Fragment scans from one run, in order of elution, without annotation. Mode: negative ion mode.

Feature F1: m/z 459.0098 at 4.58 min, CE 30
(61.9892 | 7);(159.0106 | 34);(217.0117 | 59);(301.0298 | 100);(317.0011 | 95);(372.9569 | 69)

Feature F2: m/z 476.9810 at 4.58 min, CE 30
(59.0140 | 100);(217.0031 | 64)

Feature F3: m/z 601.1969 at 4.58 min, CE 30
(163.0582 | 10);(556.9832 | 100)

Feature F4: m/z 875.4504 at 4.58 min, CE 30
(397.1333 | 2);(559.1833 | 17);(559.2059 | 3);(577.1989 | 12);(815.3839 | 2);(815.4310 | 100);(815.4547 | 48);(815.4911 | 4)

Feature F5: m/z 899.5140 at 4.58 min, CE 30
(815.4263 | 10);(839.4150 | 10);(899.5169 | 100)

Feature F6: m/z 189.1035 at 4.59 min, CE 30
(59.0109 | 100);(71.0131 | 73)

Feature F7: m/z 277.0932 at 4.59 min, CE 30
(43.0186 | 5);(59.0188 | 13);(61.9914 | 19);(94.0286 | 100);(174.9537 | 22);(198.9603 | 23);(216.9683 | 79);(258.9200 | 53)

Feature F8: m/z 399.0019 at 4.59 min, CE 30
(59.0123 | 15);(61.9898 | 6);(127.0509 | 12);(159.0156 | 50);(174.9936 | 5);(179.0507 | 15);(216.9999 | 27);(272.9689 | 63);(298.9964 | 100);(316.9530 | 26);(317.0098 | 13);(354.9184 | 14)

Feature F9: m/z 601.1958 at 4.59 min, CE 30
(113.0259 | 17);(556.9847 | 100);(601.1976 | 26)

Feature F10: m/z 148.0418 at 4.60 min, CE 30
(46.9963 | 100)

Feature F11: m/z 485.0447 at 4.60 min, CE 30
(59.0145 | 19);(128.0321 | 23);(197.1326 | 5);(201.0150 | 16);(201.0246 | 100);(223.1085 | 17);(223.1200 | 6);(241.1138 | 52);(241.1381 | 12);(243.1766 | 6);(320.9798 | 34);(343.0135 | 21);(343.0372 | 28);(370.2331 | 29);(441.1991 | 55)

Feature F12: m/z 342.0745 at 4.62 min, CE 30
(61.9903 | 18);(142.9806 | 13);(156.0615 | 35);(166.0602 | 29);(200.0472 | 40);(217.0044 | 16);(242.0061 | 100);(260.0065 | 45)

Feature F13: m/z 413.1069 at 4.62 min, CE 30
(59.0142 | 17);(61.9896 | 100)

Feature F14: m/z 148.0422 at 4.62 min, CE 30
(46.9967 | 100)

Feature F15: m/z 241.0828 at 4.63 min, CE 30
(42.0026 | 4);(59.0146 | 58);(61.9899 | 37);(99.9490 | 12);(114.9712 | 27);(115.0235 | 11);(115.0305 | 7);(141.0091 | 16);(158.9606 | 100);(158.9772 | 13);(159.0105 | 21);(186.0469 | 5)

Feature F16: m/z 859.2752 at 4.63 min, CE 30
(728.1947 | 100);(728.2435 | 44);(739.8628 | 9);(859.2753 | 29)

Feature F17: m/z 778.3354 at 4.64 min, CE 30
(653.8123 | 17);(675.2893 | 60);(675.3164 | 81);(687.2808 | 6);(705.3113 | 100);(760.3281 | 61);(778.3290 | 46)

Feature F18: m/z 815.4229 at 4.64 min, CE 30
(397.1318 | 2);(415.1479 | 3);(559.1613 | 6);(559.1870 | 42);(577.2027 | 18);(653.3719 | 3);(653.3961 | 1);(815.4204 | 100)

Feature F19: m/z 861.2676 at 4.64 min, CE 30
(730.2043 | 100);(730.2346 | 6);(861.2689 | 11)

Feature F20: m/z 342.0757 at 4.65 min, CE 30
(41.0068 | 5);(59.0172 | 22);(85.0301 | 8);(95.0098 | 3);(111.0070 | 6);(124.0136 | 3);(126.0228 | 6);(129.0468 | 9);(139.0313 | 29);(141.0207 | 25);(142.9850 | 9);(156.0483 | 7);(156.0613 | 18);(160.0168 | 7);(166.0669 | 32);(200.0486 | 100);(215.9588 | 4);(242.0067 | 8)

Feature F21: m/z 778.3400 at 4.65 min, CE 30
(534.9769 | 6);(675.3113 | 88);(687.2937 | 6);(687.3152 | 5);(687.3401 | 1);(705.3212 | 100);(748.3055 | 20);(760.3242 | 12);(760.4118 | 4);(778.3410 | 54)

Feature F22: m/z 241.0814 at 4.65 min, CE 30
(41.9990 | 20);(57.9945 | 15);(59.0140 | 56);(61.9887 | 24);(99.9450 | 23);(114.9705 | 100);(115.0254 | 8);(156.9315 | 32);(158.9607 | 86);(159.0163 | 45)

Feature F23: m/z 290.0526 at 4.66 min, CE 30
(46.9956 | 21);(148.0425 | 100);(153.9981 | 32);(175.0036 | 74)

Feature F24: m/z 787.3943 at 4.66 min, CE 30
(148.0419 | 2);(179.0529 | 3);(397.1494 | 7);(559.1857 | 86);(625.3309 | 5);(787.3950 | 100)

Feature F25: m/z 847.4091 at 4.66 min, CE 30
(415.1456 | 1);(559.1867 | 18);(559.2485 | 1);(577.1927 | 9);(787.4015 | 100)

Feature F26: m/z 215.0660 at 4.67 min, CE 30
(56.0516 | 100);(59.0152 | 68);(84.0429 | 65);(100.0406 | 71)

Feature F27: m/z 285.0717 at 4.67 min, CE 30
(42.0003 | 25);(59.0151 | 100);(61.9921 | 92);(95.0125 | 13);(110.0274 | 27);(159.0331 | 33)

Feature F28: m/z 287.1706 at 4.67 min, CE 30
(66.0113 | 35);(85.0648 | 54);(115.0876 | 62);(131.0789 | 17);(131.0899 | 100);(201.1590 | 21)

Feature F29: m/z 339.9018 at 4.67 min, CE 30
(248.9762 | 100)

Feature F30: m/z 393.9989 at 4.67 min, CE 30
(154.0191 | 81);(236.0125 | 100);(251.9825 | 21)

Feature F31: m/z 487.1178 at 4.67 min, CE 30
(154.0174 | 100)

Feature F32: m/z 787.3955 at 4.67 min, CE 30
(397.1307 | 21);(559.1767 | 71);(559.2171 | 3);(787.3988 | 100)

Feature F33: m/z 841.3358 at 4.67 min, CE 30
(705.3498 | 62);(748.3557 | 9);(778.3368 | 100);(841.3471 | 72)

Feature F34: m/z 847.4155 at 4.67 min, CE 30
(559.1806 | 15);(577.1901 | 2);(577.2173 | 1);(625.3538 | 3);(784.9096 | 1);(787.4020 | 100)

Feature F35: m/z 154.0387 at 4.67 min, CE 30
(79.9582 | 100);(80.9658 | 3);(152.0004 | 1)

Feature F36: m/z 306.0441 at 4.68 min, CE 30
(46.9962 | 100);(148.0437 | 71)

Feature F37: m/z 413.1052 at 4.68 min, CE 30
(61.9894 | 100);(154.0182 | 61)

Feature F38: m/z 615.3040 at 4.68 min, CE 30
(61.9917 | 100);(154.0208 | 49)

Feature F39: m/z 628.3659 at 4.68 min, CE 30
(584.3292 | 10);(628.3715 | 100)

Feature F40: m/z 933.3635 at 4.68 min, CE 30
(154.0184 | 18);(933.3700 | 100)

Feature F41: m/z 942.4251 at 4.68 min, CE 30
(154.0170 | 100);(942.4135 | 48)

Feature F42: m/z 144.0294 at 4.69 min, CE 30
(41.9995 | 83);(82.0306 | 100);(99.9232 | 55)

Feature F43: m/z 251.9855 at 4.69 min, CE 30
(94.9829 | 48);(154.0162 | 7);(178.9310 | 100);(192.9432 | 32)

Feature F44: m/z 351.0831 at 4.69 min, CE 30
(106.0664 | 16);(112.0412 | 100);(124.0095 | 35)

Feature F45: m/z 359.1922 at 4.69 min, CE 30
(59.0134 | 38);(88.0399 | 5);(156.9796 | 8);(157.0367 | 11);(173.0130 | 57);(201.0269 | 26);(214.1609 | 17);(217.0018 | 100)

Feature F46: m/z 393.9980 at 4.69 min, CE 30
(94.9782 | 6);(154.0173 | 49);(217.0073 | 10);(236.0143 | 20);(251.9846 | 100)

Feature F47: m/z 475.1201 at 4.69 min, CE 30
(124.0061 | 100);(317.0036 | 71);(332.9731 | 48)

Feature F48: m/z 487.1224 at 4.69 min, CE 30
(154.0154 | 100)

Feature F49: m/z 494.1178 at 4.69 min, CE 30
(57.0529 | 2);(154.0168 | 100);(241.0738 | 5);(241.0881 | 7)

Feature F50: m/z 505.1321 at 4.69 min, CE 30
(61.9904 | 1);(154.0168 | 100)

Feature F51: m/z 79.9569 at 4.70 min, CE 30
(79.9570 | 100)

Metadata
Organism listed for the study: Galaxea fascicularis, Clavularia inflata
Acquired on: ABI Sciex 6600 TripleTOF
Run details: material: whole coral holobiont; treatment: control (27 °C); time: 72 h; method: HILIC, negative mode; chromatography: HILIC; ACQUITY UPLC BEH Amide (100 x 2.1mm,1.7um)
Dataset: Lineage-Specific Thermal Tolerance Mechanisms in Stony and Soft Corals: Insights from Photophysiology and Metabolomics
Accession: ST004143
